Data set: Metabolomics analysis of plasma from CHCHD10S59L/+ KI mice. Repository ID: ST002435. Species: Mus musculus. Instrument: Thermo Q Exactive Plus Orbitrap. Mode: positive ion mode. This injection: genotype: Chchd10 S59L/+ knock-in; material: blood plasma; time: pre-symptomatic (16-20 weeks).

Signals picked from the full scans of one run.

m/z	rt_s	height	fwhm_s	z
251.140	77	8.3e5	2	-
172.170	77	8.2e5	2	-
440.230	77	6.5e5	7	-
354.265	77	5.4e5	2	-
639.496	77	4.8e5	3	-
263.201	77	4.8e5	3	-
347.244	77	4.5e5	2	-
187.149	77	4.3e5	2	-
194.154	77	3.9e5	4	-
308.243	77	3.7e5	2	-
458.349	78	2.1e6	3	1
268.264	78	1.8e6	3	-
508.328	78	9.9e5	3	-
307.239	78	9.2e5	3	-
214.156	78	9.1e5	5	-
362.167	78	9.0e5	3	-
205.159	78	8.6e5	3	-
266.176	78	7.0e5	5	-
324.135	78	6.1e5	3	-
170.037	78	4.5e5	2	-
177.164	78	1.7e6	2	-
268.191	78	1.6e6	3	-
251.103	78	1.2e6	3	-
187.076	78	1.1e6	3	-
302.176	78	9.2e5	2	-
258.207	78	7.8e5	3	-
251.201	78	6.1e5	2	-
738.535	78	5.8e5	5	-
207.102	78	4.9e5	4	-
462.269	78	4.8e5	3	-
358.202	78	4.6e5	1	-
355.213	78	4.2e5	2	-
621.486	78	3.6e5	2	-
274.181	78	1.8e6	2	-
144.983	78	1.5e6	3	-
211.170	78	1.4e6	3	-
285.124	78	1.2e6	3	-
755.563	78	1.0e6	3	-
433.380	78	9.6e5	3	-
217.155	78	9.5e5	2	-
623.501	78	6.5e5	3	-
484.328	78	5.8e5	2	-
340.250	78	5.5e5	3	-
421.380	78	5.3e5	3	-
224.092	78	5.2e5	2	-
283.203	78	5.2e5	2	-
182.129	78	4.8e5	1	-
225.113	78	3.6e5	3	-
251.086	79	2.3e6	3	-
355.296	79	2.1e6	4	-
284.223	79	9.8e5	5	-
511.412	79	8.1e5	2	-
237.124	79	7.2e5	2	-
313.192	79	6.4e5	2	-
146.981	79	5.6e5	3	-
222.186	79	5.5e5	2	-
275.179	79	4.8e5	2	-
249.149	79	3.8e5	4	-
157.123	79	3.6e5	3	-
300.218	79	3.3e5	2	-
390.222	79	2.2e6	2	-
259.206	79	1.7e6	3	1
315.135	79	1.5e6	3	-
425.412	79	1.3e6	2	1
452.396	79	1.2e6	4	-
690.555	79	1.2e6	2	1
210.186	79	1.1e6	8	-
499.293	79	8.8e5	3	-
322.239	79	7.5e5	2	-
197.154	79	6.7e5	5	-
248.165	79	6.5e5	2	-
149.060	79	6.5e5	4	-
120.081	79	5.5e5	5	-
304.192	79	4.9e5	4	-
295.228	79	2.0e6	3	-
278.095	79	2.0e6	2	-
347.223	79	1.7e6	3	-
306.207	79	1.6e6	5	1
242.176	79	1.6e6	4	-
196.170	79	1.5e6	6	-
359.328	79	1.5e6	3	-
421.354	79	1.4e6	2	-
391.179	79	1.3e6	5	-
334.236	79	1.3e6	3	-
290.176	79	1.2e6	2	-
260.165	79	8.6e5	2	-
207.123	79	8.0e5	3	-
266.212	79	7.8e5	5	-
373.307	79	7.8e5	5	-
264.160	79	7.7e5	4	-
407.174	79	7.5e5	3	-
274.218	79	7.0e5	4	-
178.100	79	6.7e5	2	-
280.092	79	6.2e5	3	-
342.229	79	6.1e5	6	-
288.160	79	5.7e5	3	-
249.186	79	5.5e5	2	-
318.171	79	5.0e5	1	-
251.165	79	5.0e5	5	-
350.233	79	5.0e5	5	-
193.086	79	4.9e5	2	-
279.171	79	4.6e5	4	-
332.244	79	4.4e5	1	-
306.171	79	4.0e5	2	-
147.085	79	4.0e5	3	-
180.175	79	2.3e6	2	-
209.154	79	1.4e6	3	-
185.165	79	1.2e6	3	-
208.170	79	1.1e6	2	-
125.016	79	8.3e5	6	-
381.349	79	6.3e5	2	-
252.160	79	6.2e5	5	-
223.989	79	5.6e5	4	-
317.187	79	5.5e5	4	-
282.207	79	5.3e5	4	-
298.165	79	5.1e5	2	-
179.044	79	4.8e5	1	-
320.187	79	4.5e5	3	-
227.140	79	4.5e5	2	-
466.411	79	4.3e5	2	-
235.134	79	3.8e5	3	-
74.097	80	1.5e6	5	-
177.047	80	1.5e6	2	-
700.575	80	5.6e5	2	-
223.053	80	5.5e5	2	-
222.150	80	5.1e5	3	-
309.218	80	4.9e5	4	-
295.203	80	4.5e5	2	-
222.069	80	4.3e5	2	-
403.177	80	3.3e5	1	-
453.370	80	1.2e6	6	-
230.176	80	1.1e6	3	-
141.959	80	9.2e5	5	-
312.218	80	9.1e5	3	-
201.149	80	6.5e5	2	-
238.181	80	6.0e5	3	-
343.203	80	5.1e5	1	-
282.171	80	5.0e5	4	-
343.167	80	4.7e5	2	-
196.142	80	4.1e5	2	-
231.160	80	4.0e5	1	-
188.071	80	3.8e5	2	-
182.986	80	1.7e6	4	-
324.218	80	1.5e6	6	1
344.244	80	1.2e6	4	-
166.087	80	1.1e6	6	-
224.165	80	9.0e5	3	-
299.176	80	6.4e5	2	-
540.236	80	6.1e5	3	-
469.402	80	5.2e5	2	-
184.986	80	4.8e5	3	-
139.988	80	4.7e5	3	-
270.071	80	4.7e5	2	-
552.485	80	4.3e5	1	-
130.123	80	4.1e5	1	-
219.139	80	4.0e5	3	-
556.444	80	3.6e5	1	-
173.097	80	3.4e5	2	-
499.376	80	2.2e6	2	1
138.128	80	1.9e6	2	-
305.187	80	1.8e6	2	1
268.074	80	1.4e6	2	-
136.076	80	8.3e5	2	-
301.119	80	8.2e5	4	-
453.407	80	6.6e5	2	-
451.392	80	6.0e5	3	-
201.106	80	5.6e5	2	-
301.156	80	5.6e5	2	-
268.155	80	4.5e5	3	-
288.181	80	4.1e5	1	-
194.082	80	3.9e5	1	-
288.254	81	2.1e6	2	1
183.150	81	1.8e6	2	-
251.176	81	7.0e5	3	-
139.123	81	5.6e5	5	-
238.144	81	5.5e5	5	-
293.096	81	5.4e5	2	-
197.118	81	5.4e5	2	-
145.102	81	1.9e6	2	-
151.112	81	1.9e6	9	-
214.144	81	1.7e6	5	-
250.142	81	1.6e6	2	-
209.118	81	1.2e6	4	-
203.128	81	1.1e6	2	-
179.107	81	1.1e6	4	-
187.133	81	9.8e5	2	-
164.144	81	9.5e5	2	-
242.139	81	8.8e5	4	-
353.317	81	8.0e5	3	-
379.179	81	7.5e5	2	-
240.160	81	6.2e5	2	-
130.066	81	5.6e5	2	-
252.196	81	5.1e5	3	-
183.102	81	4.6e5	5	-
251.201	81	4.5e5	2	-
280.155	81	4.0e5	3	-
281.187	81	3.3e5	1	-
168.139	81	2.4e6	2	-
437.375	81	2.2e6	2	-
258.171	81	2.1e6	2	-
